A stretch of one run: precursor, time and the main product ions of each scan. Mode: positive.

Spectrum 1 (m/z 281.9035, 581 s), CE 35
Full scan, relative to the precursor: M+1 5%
mz <- c(221.9357, 163.1583, 144.0183, 102.0256, 90.9762, 82.0477)
intensity <- c(218, 210, 202, 192, 999, 204)

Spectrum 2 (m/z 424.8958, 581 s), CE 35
mz <- c(415.3975, 288.9209, 220.9333, 90.9761, 89.0590)
intensity <- c(245, 532, 999, 916, 326)

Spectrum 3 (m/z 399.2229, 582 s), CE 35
mz <- c(338.1407, 286.1385, 132.0647, 129.1015, 70.0648)
intensity <- c(574, 936, 719, 618, 999)

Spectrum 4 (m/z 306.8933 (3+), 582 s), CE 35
mz <- c(819.4829, 633.9836, 436.8900, 389.9218, 387.3062, 256.1876, 255.8802, 219.1733, 208.8488, 173.4615, 147.3820, 147.3649, 147.3566, 147.3468)
intensity <- c(438, 448, 483, 400, 397, 433, 704, 999, 443, 828, 482, 780, 693, 500)

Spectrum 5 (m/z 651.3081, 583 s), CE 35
mz <- c(206.1604, 188.0681, 153.9943, 122.1526, 90.8664)
intensity <- c(884, 895, 845, 999, 922)

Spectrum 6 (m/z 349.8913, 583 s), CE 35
mz <- c(304.9175, 263.9107, 204.1380, 163.1368, 151.0964, 90.9761)
intensity <- c(178, 208, 165, 170, 192, 999)

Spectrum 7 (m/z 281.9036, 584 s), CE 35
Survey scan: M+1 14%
mz <- c(173.4619, 130.7173, 117.5078, 114.4072, 111.7240, 90.9761, 78.8553, 77.0221, 76.1769, 72.4111, 70.7747, 62.8754, 61.9083)
intensity <- c(999, 303, 301, 302, 371, 996, 290, 322, 336, 290, 281, 362, 380)

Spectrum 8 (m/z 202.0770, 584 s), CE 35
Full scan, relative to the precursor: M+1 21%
mz <- c(202.0769, 190.6755, 190.3935, 178.6978, 173.4644, 173.4555, 156.5761, 78.9317, 76.5213, 69.4198, 64.6011, 59.6697, 53.2557, 53.1285)
intensity <- c(999, 33, 30, 38, 120, 64, 33, 34, 41, 32, 31, 37, 33, 31)

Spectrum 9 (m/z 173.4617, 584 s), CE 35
mz <- c(173.4588, 138.6334, 126.9810, 126.3125, 120.4666, 118.8046, 99.6886, 98.7511, 73.0661, 71.8421, 64.5125, 63.2888, 57.5751, 57.2851)
intensity <- c(999, 152, 152, 150, 184, 170, 156, 155, 159, 148, 151, 149, 172, 144)

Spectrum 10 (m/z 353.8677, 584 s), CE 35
mz <- c(326.9818, 325.8724, 258.8929, 242.8528, 204.1849, 103.0748, 87.0435)
intensity <- c(423, 450, 546, 423, 412, 586, 999)

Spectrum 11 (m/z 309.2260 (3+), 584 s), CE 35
mz <- c(533.6855, 493.2326, 457.9928, 394.9547, 311.6385, 271.5496, 173.4643, 163.1738, 158.1024, 130.2701, 127.2217, 120.3600, 94.7595)
intensity <- c(546, 516, 536, 546, 534, 544, 999, 429, 422, 355, 359, 313, 250)

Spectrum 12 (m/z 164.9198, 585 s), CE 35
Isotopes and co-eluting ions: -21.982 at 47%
mz <- c(164.9197, 163.1426, 143.9932, 57.0264)
intensity <- c(999, 880, 798, 915)

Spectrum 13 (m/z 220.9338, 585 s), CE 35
mz <- c(112.1535, 96.0750, 90.9761, 70.9105, 63.9919)
intensity <- c(235, 241, 999, 238, 272)

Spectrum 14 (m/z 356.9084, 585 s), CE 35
mz <- c(302.9523, 293.2523, 288.9208, 232.2670, 220.9334, 157.8671, 152.8173, 90.9760)
intensity <- c(235, 248, 352, 225, 688, 229, 206, 999)

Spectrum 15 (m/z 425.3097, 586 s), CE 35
mz <- c(405.7567, 359.9885, 288.9207, 252.9366, 221.1520, 220.9335, 178.2043, 163.1628, 122.0117, 111.1368, 90.9762, 86.0902, 82.8858)
intensity <- c(374, 355, 446, 341, 360, 944, 380, 344, 346, 400, 999, 292, 325)

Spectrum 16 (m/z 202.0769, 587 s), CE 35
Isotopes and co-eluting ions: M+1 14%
mz <- c(202.0769, 131.0169, 81.9141, 58.9325, 52.0492)
intensity <- c(999, 32, 31, 28, 26)

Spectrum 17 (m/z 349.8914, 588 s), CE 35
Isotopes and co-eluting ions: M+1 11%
mz <- c(276.2250, 268.9488, 264.9341, 219.7545, 111.8723, 90.9761, 89.0590, 81.0787, 65.9895, 62.0449)
intensity <- c(140, 141, 129, 122, 128, 999, 131, 138, 135, 182)

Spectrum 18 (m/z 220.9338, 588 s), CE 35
mz <- c(173.4596, 127.0489, 105.5024, 104.0671, 100.6857, 90.9761, 62.4697, 54.6870)
intensity <- c(999, 169, 207, 172, 153, 737, 158, 147)

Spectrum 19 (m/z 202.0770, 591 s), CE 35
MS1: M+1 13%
mz <- c(202.0769, 183.9744, 159.8810, 102.9310, 100.8915, 93.9190, 79.0922)
intensity <- c(999, 31, 34, 29, 28, 33, 30)

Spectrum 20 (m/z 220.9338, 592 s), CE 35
mz <- c(173.4576, 154.6284, 147.3749, 147.3645, 147.3546, 147.3457, 147.3354, 120.3163, 96.3001, 90.9761, 84.9620, 73.9197, 72.6610, 70.3382)
intensity <- c(440, 219, 326, 265, 318, 295, 221, 226, 205, 999, 191, 191, 190, 195)

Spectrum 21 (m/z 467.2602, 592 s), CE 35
mz <- c(467.2620, 461.9768, 364.2446, 358.3507, 283.8326, 282.7839, 186.8681, 159.0918, 105.8888, 105.0678, 98.1174, 79.0843, 70.0648)
intensity <- c(806, 670, 716, 759, 703, 756, 628, 679, 674, 732, 625, 713, 999)

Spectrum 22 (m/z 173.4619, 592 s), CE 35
mz <- c(173.4614, 103.6944, 78.3364, 70.0647, 51.6546)
intensity <- c(999, 145, 139, 356, 134)

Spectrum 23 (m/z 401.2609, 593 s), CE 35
mz <- c(173.4587, 171.9255, 147.3839, 147.3755, 147.3667, 147.3583, 147.3495, 147.3411, 147.3321, 133.0853, 126.2210, 85.3603, 73.3941, 68.8973)
intensity <- c(552, 292, 312, 367, 546, 999, 418, 426, 305, 303, 321, 308, 287, 294)

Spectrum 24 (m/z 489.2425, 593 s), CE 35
mz <- c(489.2426, 408.3621, 387.0206, 362.8988, 309.1017, 185.9552, 143.1225, 125.8647, 83.9401, 78.0119, 78.0090)
intensity <- c(999, 220, 249, 263, 246, 234, 259, 278, 216, 251, 237)

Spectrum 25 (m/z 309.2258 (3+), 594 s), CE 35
mz <- c(877.8164, 846.8138, 731.3824, 714.7939, 426.3708, 260.4212, 191.4894, 184.9738, 173.4596, 147.3786, 147.3688, 147.3586, 147.3501, 135.4872)
intensity <- c(444, 433, 403, 416, 415, 369, 332, 336, 999, 463, 518, 777, 527, 327)

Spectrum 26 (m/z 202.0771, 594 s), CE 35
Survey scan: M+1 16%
mz <- c(202.0770, 185.8495, 170.0969, 159.1886, 130.9777)
intensity <- c(999, 33, 41, 33, 37)

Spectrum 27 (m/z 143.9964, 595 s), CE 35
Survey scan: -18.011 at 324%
mz <- c(116.9711, 98.0958, 84.0802, 51.0683)
intensity <- c(711, 999, 670, 605)

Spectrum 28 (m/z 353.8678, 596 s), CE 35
mz <- c(325.8726, 258.8932, 245.3041, 219.1139, 213.8961, 202.0872, 167.8661, 153.0475, 146.0073, 103.0747, 96.1329, 87.0437, 84.9153, 73.0435)
intensity <- c(717, 999, 621, 607, 816, 630, 565, 651, 666, 802, 579, 922, 581, 717)

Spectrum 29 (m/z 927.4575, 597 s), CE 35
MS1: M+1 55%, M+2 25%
mz <- c(927.4588, 776.4852, 668.8613, 607.8189, 598.9432, 571.2521, 507.2527, 450.2184, 427.7510, 417.1797, 143.1176, 115.8708, 108.0733)
intensity <- c(427, 94, 106, 97, 100, 999, 206, 93, 91, 224, 76, 55, 58)

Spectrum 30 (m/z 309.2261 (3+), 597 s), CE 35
mz <- c(856.9330, 848.4281, 782.7719, 698.0883, 649.7397, 421.0764, 383.7059, 379.1315, 280.3912, 173.4643, 147.3693, 147.3595, 147.3506, 147.3405)
intensity <- c(741, 638, 630, 611, 639, 601, 629, 598, 566, 970, 782, 890, 999, 703)

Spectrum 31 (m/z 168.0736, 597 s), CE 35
mz <- c(124.4513, 84.9591, 81.8353, 81.7197, 77.7079, 72.1079, 71.9424, 55.1049, 51.7902)
intensity <- c(418, 999, 368, 372, 408, 383, 388, 351, 364)

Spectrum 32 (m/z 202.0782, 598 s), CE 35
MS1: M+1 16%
mz <- c(202.0769, 142.0419, 139.8868, 129.9329, 106.9084, 58.0898)
intensity <- c(999, 43, 30, 30, 37, 34)

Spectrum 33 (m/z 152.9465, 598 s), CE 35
mz <- c(147.3824, 147.3728, 147.3647, 147.3552, 147.3458, 140.5318, 110.6494, 103.4359, 96.8444, 95.6182, 91.3072, 90.9240, 85.9934, 53.3032)
intensity <- c(540, 650, 999, 731, 612, 505, 523, 436, 416, 450, 434, 423, 529, 531)

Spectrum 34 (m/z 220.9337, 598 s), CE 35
mz <- c(195.5303, 173.4644, 173.4563, 140.9158, 110.5034, 109.5092, 90.9761, 79.2392, 75.0372, 59.5397)
intensity <- c(190, 389, 337, 165, 168, 158, 999, 180, 169, 179)

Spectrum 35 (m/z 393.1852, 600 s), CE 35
mz <- c(393.1850, 355.8715, 340.8118, 259.8950, 257.0032, 184.8083, 104.8715, 95.0674, 90.9762)
intensity <- c(999, 72, 80, 114, 134, 71, 77, 74, 86)

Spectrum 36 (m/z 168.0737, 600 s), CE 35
mz <- c(168.0740, 84.9593, 77.9168, 74.0322, 65.9253)
intensity <- c(643, 999, 445, 493, 594)

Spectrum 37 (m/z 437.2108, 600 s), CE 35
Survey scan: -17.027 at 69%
mz <- c(437.2097, 364.2495, 333.1443, 159.1985, 96.9929)
intensity <- c(999, 149, 144, 125, 138)

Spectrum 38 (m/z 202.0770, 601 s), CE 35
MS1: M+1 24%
mz <- c(202.0768, 171.1271, 169.1966, 102.0907)
intensity <- c(999, 27, 31, 39)

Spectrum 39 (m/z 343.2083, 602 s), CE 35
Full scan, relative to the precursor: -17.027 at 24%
mz <- c(343.2082, 286.1685, 231.8190, 77.0964, 70.0648)
intensity <- c(772, 462, 376, 459, 999)

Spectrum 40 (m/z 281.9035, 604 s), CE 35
mz <- c(268.2619, 162.0452, 160.8064, 151.9258, 120.0559, 90.9762, 81.9408, 78.0618, 61.0563)
intensity <- c(496, 450, 500, 459, 486, 999, 473, 467, 441)

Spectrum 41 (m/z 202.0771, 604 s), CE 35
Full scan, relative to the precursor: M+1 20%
mz <- c(202.0769, 163.1234, 161.8977, 143.0581, 134.9342, 111.8659, 73.0952)
intensity <- c(999, 35, 38, 36, 34, 38, 32)

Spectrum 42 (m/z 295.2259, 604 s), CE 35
mz <- c(234.2888, 197.1006, 107.0849, 105.9485, 90.9761, 76.0129, 67.0538, 67.0044, 65.9804)
intensity <- c(383, 427, 422, 353, 999, 340, 438, 290, 387)

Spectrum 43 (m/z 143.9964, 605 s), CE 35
mz <- c(113.2744, 59.8620, 58.2363, 57.8522, 56.1209, 52.0023)
intensity <- c(719, 999, 853, 838, 775, 701)

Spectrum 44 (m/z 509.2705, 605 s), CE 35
mz <- c(485.8876, 399.6951, 388.2162, 232.0881, 206.1936, 201.7968, 133.0852, 128.8374)
intensity <- c(650, 691, 683, 708, 699, 639, 999, 749)

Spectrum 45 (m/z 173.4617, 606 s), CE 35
mz <- c(173.4639, 171.7356, 171.6932, 160.0620, 154.6065, 144.5190, 97.2118, 77.9221, 75.2180, 66.2094, 58.6282, 58.3460, 57.4098, 54.8530)
intensity <- c(999, 89, 95, 84, 81, 101, 77, 95, 79, 93, 81, 80, 96, 76)

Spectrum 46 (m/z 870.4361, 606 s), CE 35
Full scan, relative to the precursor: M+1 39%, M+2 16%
mz <- c(870.4389, 774.4359, 656.9387, 571.2524, 565.8473, 507.2546, 417.1788, 364.7088, 235.9525, 133.1198, 107.0151, 104.0173, 97.0993)
intensity <- c(392, 107, 109, 999, 114, 144, 121, 112, 120, 75, 77, 62, 60)

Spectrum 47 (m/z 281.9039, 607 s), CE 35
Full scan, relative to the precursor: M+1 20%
mz <- c(161.0202, 139.1110, 113.0514, 90.9762, 64.0398)
intensity <- c(365, 358, 371, 999, 361)

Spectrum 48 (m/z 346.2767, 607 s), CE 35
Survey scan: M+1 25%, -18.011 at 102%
mz <- c(304.2293, 297.9867, 286.2186, 267.8043, 235.8779, 224.2300, 125.9907, 117.0724, 93.0362, 90.9762, 75.0256)
intensity <- c(655, 174, 242, 172, 188, 179, 179, 438, 999, 197, 497)

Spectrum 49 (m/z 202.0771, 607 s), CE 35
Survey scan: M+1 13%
mz <- c(202.0770, 200.2852, 190.7664, 173.4590, 157.3950, 62.0079, 53.1724, 53.1551)
intensity <- c(999, 29, 29, 170, 32, 30, 37, 37)

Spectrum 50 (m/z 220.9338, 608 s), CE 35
mz <- c(191.7445, 180.3424, 175.8720, 173.4651, 173.4564, 163.7482, 93.4588, 90.9761, 68.1937, 63.0943)
intensity <- c(235, 242, 227, 438, 743, 210, 235, 999, 250, 205)

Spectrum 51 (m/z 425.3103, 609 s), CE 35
mz <- c(288.9194, 244.8186, 226.0735, 220.9333, 135.0586, 109.9511, 90.9761)
intensity <- c(469, 361, 325, 568, 312, 346, 999)

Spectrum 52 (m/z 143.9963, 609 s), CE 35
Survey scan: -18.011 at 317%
mz <- c(135.9232, 116.9714, 98.0959, 98.0158, 93.0124, 84.0803, 61.9591)
intensity <- c(726, 796, 999, 642, 639, 695, 627)

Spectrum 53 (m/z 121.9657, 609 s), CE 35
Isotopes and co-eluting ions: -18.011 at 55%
mz <- c(108.0805, 93.0568, 64.0227, 56.0608)
intensity <- c(617, 999, 592, 546)

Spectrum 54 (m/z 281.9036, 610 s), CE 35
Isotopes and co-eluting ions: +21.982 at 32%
mz <- c(173.4645, 173.4543, 162.7717, 128.5180, 101.9889, 93.3014, 90.9761, 75.4321, 69.9512)
intensity <- c(999, 440, 358, 288, 319, 276, 473, 274, 325)

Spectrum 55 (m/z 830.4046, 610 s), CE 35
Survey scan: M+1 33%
mz <- c(830.4011, 716.6057, 696.4394, 557.4684, 555.5522, 495.5858, 474.2009, 179.8855, 160.0626, 99.0353)
intensity <- c(225, 128, 134, 119, 110, 109, 999, 97, 87, 55)

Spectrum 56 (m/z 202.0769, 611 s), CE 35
mz <- c(202.0768, 151.8694, 149.9024, 147.8197, 134.8302, 55.0427)
intensity <- c(999, 29, 30, 33, 36, 35)

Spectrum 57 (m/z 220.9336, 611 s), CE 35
mz <- c(214.5518, 173.4571, 168.5584, 134.2817, 90.9762, 80.8591, 77.4364, 77.1837, 62.0107, 56.6427, 55.0808, 54.6672, 53.7223)
intensity <- c(218, 594, 200, 194, 999, 185, 196, 210, 245, 222, 185, 169, 175)

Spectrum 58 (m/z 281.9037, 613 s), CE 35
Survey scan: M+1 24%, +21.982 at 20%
mz <- c(273.9141, 255.2647, 250.3052, 222.0064, 153.0630, 145.0069, 139.0611, 90.9762, 81.0697, 69.0692, 61.8973, 57.9902)
intensity <- c(328, 340, 489, 376, 354, 383, 365, 999, 404, 375, 382, 377)

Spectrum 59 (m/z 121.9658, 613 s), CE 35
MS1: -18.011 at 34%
mz <- c(113.8950, 94.0646, 93.0566, 58.0750)
intensity <- c(945, 887, 999, 821)

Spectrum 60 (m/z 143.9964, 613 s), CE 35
mz <- c(139.8556, 98.0964, 72.0804, 59.0158)
intensity <- c(595, 716, 999, 612)

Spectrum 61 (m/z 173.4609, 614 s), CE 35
mz <- c(116.0701, 70.0648)
intensity <- c(866, 999)

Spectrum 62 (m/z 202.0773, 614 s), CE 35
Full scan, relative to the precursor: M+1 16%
mz <- c(202.0770, 173.4621, 167.8637, 160.2965, 158.3835, 155.5989, 149.4155, 147.3806, 147.3720, 147.3629, 147.3546, 147.3443, 77.3948, 74.7796)
intensity <- c(999, 70, 31, 31, 37, 34, 36, 39, 61, 73, 60, 46, 32, 36)

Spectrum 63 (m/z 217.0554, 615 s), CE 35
mz <- c(217.0549, 173.0802, 90.9763, 83.0486, 80.9474)
intensity <- c(470, 288, 271, 154, 999)

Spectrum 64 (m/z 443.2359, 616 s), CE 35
mz <- c(443.2345, 426.3131, 227.0036, 124.8987, 117.0901, 90.9763, 70.9108)
intensity <- c(999, 229, 197, 199, 289, 374, 165)

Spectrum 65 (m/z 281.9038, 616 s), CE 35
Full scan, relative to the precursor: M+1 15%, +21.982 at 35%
mz <- c(173.4593, 171.7576, 128.6614, 120.4260, 90.9762, 62.9397, 61.2634, 56.1124)
intensity <- c(999, 283, 248, 235, 471, 239, 251, 236)

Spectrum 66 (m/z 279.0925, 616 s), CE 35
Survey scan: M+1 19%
mz <- c(198.7924, 100.8812, 97.0540, 87.0435)
intensity <- c(999, 727, 734, 903)

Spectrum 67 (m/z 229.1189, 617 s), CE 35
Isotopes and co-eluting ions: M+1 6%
mz <- c(229.1176, 132.0650, 70.0647, 66.9037, 53.9767)
intensity <- c(223, 212, 999, 56, 53)

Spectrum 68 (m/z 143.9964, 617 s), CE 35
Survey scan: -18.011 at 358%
mz <- c(125.5817, 116.9714, 112.3918, 101.4762, 70.9763, 68.6251, 62.8696, 62.3858, 53.3179, 51.3459)
intensity <- c(913, 981, 812, 854, 936, 947, 955, 999, 835, 974)

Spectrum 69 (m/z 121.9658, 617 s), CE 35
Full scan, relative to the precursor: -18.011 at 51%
mz <- c(105.0693, 101.9427, 69.8953)
intensity <- c(999, 796, 783)

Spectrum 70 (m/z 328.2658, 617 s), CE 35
mz <- c(328.2655, 304.2292, 226.2084, 184.1646, 162.1913, 117.0724, 102.1103, 98.9837, 93.0362, 75.0257)
intensity <- c(256, 200, 178, 167, 183, 225, 175, 999, 678, 350)

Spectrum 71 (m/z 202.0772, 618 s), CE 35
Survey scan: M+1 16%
mz <- c(202.0770, 173.4598, 116.1646, 112.4012, 111.8200, 101.4581, 94.9283, 90.2455, 82.2105, 77.1609, 71.0873, 55.2104)
intensity <- c(999, 132, 33, 33, 40, 33, 42, 35, 37, 33, 41, 32)

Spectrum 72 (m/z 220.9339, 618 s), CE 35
mz <- c(159.9569, 151.0171, 95.1125, 90.9762, 80.0784, 61.0291, 58.9331)
intensity <- c(214, 212, 194, 999, 214, 205, 229)

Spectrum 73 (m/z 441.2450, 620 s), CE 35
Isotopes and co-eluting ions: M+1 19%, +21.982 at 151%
mz <- c(441.2453, 358.2546, 292.7758, 203.2527, 70.0647)
intensity <- c(999, 292, 257, 290, 467)

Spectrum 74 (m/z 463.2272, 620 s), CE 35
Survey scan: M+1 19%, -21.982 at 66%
mz <- c(463.2271, 377.2888, 358.8774, 265.1622, 263.0733, 247.2756, 194.0642)
intensity <- c(999, 121, 108, 124, 109, 93, 99)

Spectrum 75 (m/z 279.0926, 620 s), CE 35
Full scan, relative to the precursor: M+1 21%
mz <- c(260.7399, 234.9595, 206.5618, 188.0047, 173.4582, 171.6488, 159.5580, 136.3443, 68.7631)
intensity <- c(560, 514, 611, 504, 999, 535, 563, 501, 530)

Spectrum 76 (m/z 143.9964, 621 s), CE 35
mz <- c(116.9714, 98.0959, 86.0962, 58.0649)
intensity <- c(637, 999, 874, 771)

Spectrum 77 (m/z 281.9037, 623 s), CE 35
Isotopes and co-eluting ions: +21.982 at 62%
mz <- c(248.9416, 158.9918, 90.9763, 79.1076)
intensity <- c(424, 409, 999, 402)

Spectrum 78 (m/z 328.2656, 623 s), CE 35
mz <- c(291.7774, 117.0723, 98.9836, 93.0362, 75.0256)
intensity <- c(283, 504, 999, 576, 426)

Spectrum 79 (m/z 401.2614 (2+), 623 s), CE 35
mz <- c(628.2040, 487.0966, 297.3989, 252.5522, 216.2741, 197.1639, 186.2984, 181.2258, 174.2997, 173.4581, 162.1927, 141.0962, 133.6161, 89.0594)
intensity <- c(670, 629, 687, 637, 619, 596, 597, 500, 539, 999, 585, 484, 539, 620)

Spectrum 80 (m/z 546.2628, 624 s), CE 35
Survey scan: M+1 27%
mz <- c(546.2631, 447.1960, 446.1936, 354.2166, 210.9714, 76.9590, 74.0476)
intensity <- c(999, 125, 83, 95, 79, 73, 71)

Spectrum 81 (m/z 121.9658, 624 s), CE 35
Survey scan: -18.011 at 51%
mz <- c(92.0226, 74.1909, 63.5678, 60.5875)
intensity <- c(999, 858, 903, 847)

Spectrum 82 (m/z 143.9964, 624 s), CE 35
mz <- c(136.0507, 116.9712, 104.0900, 62.0001)
intensity <- c(734, 999, 711, 718)

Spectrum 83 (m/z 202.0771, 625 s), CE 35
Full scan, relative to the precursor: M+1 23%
mz <- c(202.0769, 189.2129, 181.1909)
intensity <- c(999, 30, 36)

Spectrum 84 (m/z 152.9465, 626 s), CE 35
mz <- c(142.3196, 122.5420, 120.7223, 113.6275, 106.3483, 72.1968, 57.9583, 56.4720, 55.6019, 53.0736, 53.0187)
intensity <- c(875, 999, 890, 851, 937, 830, 861, 782, 775, 784, 760)

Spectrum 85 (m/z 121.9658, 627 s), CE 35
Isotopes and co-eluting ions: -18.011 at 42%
mz <- c(111.4208, 102.6148, 93.0568, 79.2764, 70.5108, 64.6454, 64.6180, 59.6597, 58.0361, 51.2971, 50.2377)
intensity <- c(614, 596, 999, 499, 521, 658, 592, 519, 620, 532, 635)

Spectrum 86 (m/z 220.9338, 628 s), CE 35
mz <- c(218.8661, 212.8146, 203.9670, 196.0916, 133.0853, 125.9929, 100.9281, 90.9761, 90.0704, 72.0446, 69.9911)
intensity <- c(291, 247, 252, 245, 223, 269, 236, 999, 229, 232, 268)

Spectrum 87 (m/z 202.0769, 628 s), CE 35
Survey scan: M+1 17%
mz <- c(202.0767, 119.9600, 84.9315, 75.0642, 59.9500)
intensity <- c(999, 31, 32, 33, 34)

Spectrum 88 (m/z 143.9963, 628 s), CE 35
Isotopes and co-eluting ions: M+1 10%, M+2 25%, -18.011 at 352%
mz <- c(98.0957, 95.9315, 84.0804, 72.0804, 60.9741, 54.0298)
intensity <- c(999, 676, 699, 729, 670, 704)

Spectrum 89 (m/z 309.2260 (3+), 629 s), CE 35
mz <- c(762.8990, 413.3780, 371.8252, 217.2430, 173.4599, 156.9662, 147.3844, 147.3757, 147.3670, 147.3577, 147.3497, 147.3408, 121.4055, 117.0902)
intensity <- c(615, 452, 422, 464, 768, 433, 421, 726, 999, 804, 719, 519, 394, 481)

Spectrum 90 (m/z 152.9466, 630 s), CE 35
mz <- c(147.3804, 147.3711, 147.3617, 147.3532, 147.3436, 147.3346, 138.2515, 135.6298, 129.7684, 94.9971, 90.3097, 86.3558, 56.3092, 51.2258)
intensity <- c(475, 726, 939, 999, 735, 508, 488, 518, 523, 453, 518, 435, 430, 464)

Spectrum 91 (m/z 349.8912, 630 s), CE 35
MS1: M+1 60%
mz <- c(346.5664, 235.4191, 177.2784, 173.4588, 147.3807, 147.3718, 147.3631, 147.3535, 147.3443, 147.3361, 124.2676, 114.5182, 90.9762, 70.1694)
intensity <- c(340, 342, 350, 614, 402, 574, 658, 587, 464, 425, 334, 323, 999, 315)

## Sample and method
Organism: Homo sapiens
Instrument: Obitrap ID-X Tribrid
Decomposition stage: Skeletonised
Clinical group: deceased body donor
Time: 872 days post-mortem
Material: tibial bone
Method: HILIC, positive ESI, metabolomics
Title: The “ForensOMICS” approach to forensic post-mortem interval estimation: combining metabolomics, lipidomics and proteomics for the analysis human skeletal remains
